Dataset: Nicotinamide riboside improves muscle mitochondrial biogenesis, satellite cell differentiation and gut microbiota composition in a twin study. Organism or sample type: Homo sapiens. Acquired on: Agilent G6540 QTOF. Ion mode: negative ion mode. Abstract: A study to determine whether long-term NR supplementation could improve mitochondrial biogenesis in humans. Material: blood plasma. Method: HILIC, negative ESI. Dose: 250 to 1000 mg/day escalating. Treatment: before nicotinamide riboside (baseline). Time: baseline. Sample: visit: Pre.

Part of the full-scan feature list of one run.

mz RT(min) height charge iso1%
250.995 6.55 8.0e2 - -
423.000 6.55 7.9e2 - -
346.995 6.56 1.0e3 - -
416.998 6.56 9.5e2 - -
432.994 6.56 9.4e2 - -
402.994 6.56 8.3e2 - -
370.996 6.56 8.2e2 - -
259.000 6.56 7.8e2 - -
458.994 6.57 1.0e3 - -
356.995 6.57 8.6e2 - -
438.994 6.57 8.4e2 - -
564.999 6.57 8.4e2 - -
583.000 6.57 7.9e2 - -
522.998 6.58 1.0e3 - -
394.990 6.58 9.6e2 - -
306.997 6.58 9.0e2 - -
383.001 6.58 8.3e2 - -
470.996 6.58 8.0e2 - -
396.996 6.58 7.7e2 - -
444.990 6.59 9.5e2 - -
685.002 6.59 8.5e2 - -
544.995 6.60 8.5e2 - -
737.003 6.60 8.0e2 - -
113.989 6.61 9.2e2 - -
643.006 6.61 8.0e2 - -
516.997 6.61 7.9e2 - -
374.990 6.62 1.0e3 - -
368.988 6.62 9.1e2 - -
410.989 6.62 8.6e2 - -
518.993 6.62 8.0e2 - -
745.003 6.62 7.8e2 - -
550.995 6.63 1.1e3 - -
356.998 6.64 1.0e3 - -
390.996 6.64 9.5e2 - -
484.991 6.65 8.4e2 - -
500.997 6.65 8.1e2 - -
490.996 6.66 8.9e2 - -
761.003 6.66 7.9e2 - -
505.003 6.67 8.0e2 - -
695.001 6.67 7.9e2 - -
418.999 6.67 7.8e2 - -
615.005 6.68 8.1e2 - -
534.993 6.69 9.6e2 - -
502.990 6.69 9.0e2 - -
318.985 6.69 8.9e2 - -
468.993 6.69 8.7e2 - -
368.995 6.69 8.1e2 - -
215.067 6.70 1.2e3 - -
314.989 6.70 9.9e2 - -
336.993 6.70 9.6e2 - -
308.997 6.70 7.8e2 - -
607.005 6.71 8.0e2 - -
545.002 6.72 9.6e2 - -
478.991 6.72 9.1e2 - -
598.998 6.72 8.1e2 - -
350.992 6.73 9.3e2 - -
426.985 6.73 8.9e2 - -
450.993 6.73 8.3e2 - -
472.994 6.73 8.0e2 - -
588.997 6.73 8.0e2 - -
579.002 6.73 7.8e2 - -
470.997 6.74 1.0e3 - -
464.999 6.74 8.5e2 - -
566.993 6.74 7.9e2 - -
582.992 6.74 7.7e2 - -
105.019 6.74 7.7e2 - -
436.999 6.75 8.6e2 - -
368.992 6.76 9.6e2 - -
466.999 6.76 9.1e2 - -
560.999 6.76 8.2e2 - -
456.993 6.76 7.6e2 - -
188.982 6.77 1.0e3 - -
633.000 6.77 7.9e2 - -
434.995 6.78 9.5e2 - -
634.994 6.78 8.1e2 - -
647.005 6.78 7.9e2 - -
314.991 6.79 1.0e3 - -
406.994 6.79 8.7e2 - -
396.993 6.79 8.2e2 - -
533.000 6.79 8.0e2 - -
504.996 6.80 9.6e2 - -
380.996 6.80 8.3e2 - -
517.001 6.80 8.3e2 - -
230.987 6.81 7.9e2 - -
699.000 6.81 7.8e2 - -
391.000 6.82 1.0e3 - -
514.998 6.82 9.1e2 - -
454.996 6.82 8.9e2 - -
418.994 6.82 8.7e2 - -
424.988 6.82 8.2e2 - -
555.001 6.82 8.0e2 - -
244.989 6.83 9.2e2 - -
376.994 6.83 8.2e2 - -
519.004 6.84 8.1e2 - -
511.001 6.84 8.1e2 - -
532.992 6.84 7.6e2 - -
376.989 6.85 1.2e3 - -
338.996 6.85 1.2e3 - -
302.988 6.85 9.4e2 - -
482.996 6.86 8.2e2 - -
582.999 6.87 8.6e2 - -
601.003 6.87 8.2e2 - -
564.997 6.87 7.9e2 - -
306.996 6.88 9.2e2 - -
354.994 6.89 8.3e2 - -
352.997 6.89 7.7e2 - -
464.995 6.90 9.0e2 - -
560.994 6.90 8.1e2 - -
294.988 6.92 9.5e2 - -
505.000 6.92 9.0e2 - -
422.993 6.92 8.4e2 - -
538.997 6.92 8.3e2 - -
368.996 6.93 9.4e2 - -
734.996 6.93 8.0e2 - -
549.000 6.93 8.0e2 - -
550.999 6.93 7.8e2 - -
226.994 6.94 9.9e2 - -
494.993 6.94 8.8e2 - -
452.997 6.94 8.0e2 - -
679.000 6.95 9.0e2 - -
400.997 6.95 8.6e2 - -
386.992 6.96 9.4e2 - -
456.992 6.97 8.1e2 - -
300.993 6.98 1.1e3 - -
563.000 6.98 8.8e2 - -
473.001 6.99 8.8e2 - -
543.003 7.00 8.6e2 - -
342.990 7.00 8.2e2 - -
318.986 7.01 1.2e3 - -
423.000 7.01 9.4e2 - -
527.000 7.01 8.9e2 - -
413.000 7.01 8.2e2 - -
556.987 7.01 7.7e2 - -
376.993 7.01 7.6e2 - -
681.004 7.02 7.8e2 - -
168.078 7.03 7.8e2 - -
350.990 7.04 1.0e3 - -
723.009 7.04 8.0e2 - -
324.995 7.06 7.9e2 - -
476.998 7.06 7.8e2 - -
454.996 7.06 7.7e2 - -
542.993 7.07 7.7e2 - -
404.997 7.08 9.0e2 - -
436.994 7.08 8.4e2 - -
344.994 7.08 7.9e2 - -
552.999 7.08 7.8e2 - -
500.998 7.09 8.5e2 - -
596.997 7.09 8.3e2 - -
440.995 7.10 9.9e2 - -
296.997 7.10 9.2e2 - -
448.998 7.11 8.5e2 - -
799.004 7.11 7.7e2 - -
434.993 7.12 9.3e2 - -
572.995 7.12 8.8e2 - -
332.998 7.12 7.8e2 - -
376.987 7.13 1.1e3 - -
488.997 7.13 8.9e2 - -
338.992 7.14 8.2e2 - -
438.997 7.15 9.5e2 - -
813.003 7.15 7.7e2 - -
400.994 7.16 8.8e2 - -
632.996 7.16 8.1e2 - -
587.005 7.16 7.9e2 - -
641.005 7.16 7.8e2 - -
370.996 7.17 9.6e2 - -
537.001 7.17 8.9e2 - -
402.995 7.18 7.9e2 - -
430.996 7.18 7.7e2 - -
268.986 7.19 8.2e2 - -
356.998 7.20 9.7e2 - -
408.993 7.21 8.4e2 - -
466.994 7.21 8.2e2 - -
274.995 7.22 9.0e2 - -
625.001 7.22 8.0e2 - -
482.994 7.23 8.9e2 - -
394.990 7.23 8.5e2 - -
490.993 7.24 9.7e2 - -
654.998 7.24 7.8e2 - -
356.994 7.25 1.1e3 - -
811.007 7.25 8.4e2 - -
226.993 7.26 9.1e2 - -
458.987 7.26 8.1e2 - -
498.999 7.27 8.3e2 - -
619.006 7.27 8.2e2 - -
510.999 7.27 7.7e2 - -
346.994 7.27 7.7e2 - -
376.986 7.28 8.7e2 - -
420.989 7.28 8.5e2 - -
406.989 7.28 8.0e2 - -
695.000 7.28 7.6e2 - -
470.996 7.29 8.5e2 - -
256.988 7.29 8.1e2 - -
474.996 7.29 8.1e2 - -
614.997 7.30 8.2e2 - -
422.992 7.30 7.7e2 - -
487.002 7.32 8.7e2 - -
745.002 7.32 8.4e2 - -
250.994 7.32 8.1e2 - -
598.995 7.32 8.0e2 - -
316.989 7.32 7.8e2 - -
